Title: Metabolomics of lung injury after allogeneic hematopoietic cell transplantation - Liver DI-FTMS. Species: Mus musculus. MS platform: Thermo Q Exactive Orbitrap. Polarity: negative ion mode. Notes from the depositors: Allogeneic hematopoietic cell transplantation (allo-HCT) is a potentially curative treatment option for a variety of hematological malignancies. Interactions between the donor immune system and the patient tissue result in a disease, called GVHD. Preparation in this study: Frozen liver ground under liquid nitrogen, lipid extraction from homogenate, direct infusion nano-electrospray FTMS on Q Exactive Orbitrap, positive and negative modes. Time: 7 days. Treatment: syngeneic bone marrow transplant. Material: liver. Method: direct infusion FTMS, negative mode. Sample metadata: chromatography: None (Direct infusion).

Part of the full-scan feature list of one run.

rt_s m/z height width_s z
53 1449.982 8.5e4 43 -
53 865.543 7.9e4 38 -
80 773.534 1.2e5 22 -
85 903.762 1.1e5 27 -
91 202.078 6.9e5 102 -
91 873.577 6.9e4 43 -
96 255.233 7.5e4 59 -
96 769.504 7.5e4 43 -
101 216.082 8.3e5 27 -
101 849.580 1.9e5 27 -
101 827.587 1.2e5 32 -
101 1490.800 7.8e4 43 -
107 737.589 8.7e4 167 -
107 920.848 7.7e4 54 -
107 1441.804 7.0e4 54 -
112 915.723 3.0e5 70 -
118 903.762 9.5e4 27 -
118 657.506 7.4e4 81 -
123 1449.983 8.4e4 43 -
123 1487.695 7.9e4 129 -
123 217.085 7.2e4 81 -
123 654.487 6.1e4 38 -
128 1087.837 6.6e4 59 -
134 1590.794 7.2e4 59 -
145 850.584 1.5e5 86 -
145 873.574 8.8e4 232 -
145 683.596 6.3e4 38 -
150 923.756 8.0e4 113 1
150 250.976 7.7e4 48 -
150 1272.818 6.3e4 48 -
155 846.580 8.9e4 237 -
155 1388.695 7.8e4 48 -
161 216.082 8.4e5 32 -
166 849.574 2.0e5 189 1
166 899.758 7.8e4 119 -
166 654.487 7.1e4 48 -
171 902.757 1.2e5 151 -
171 939.720 8.6e4 43 -
171 832.587 8.5e4 296 -
177 742.541 1.7e5 253 -
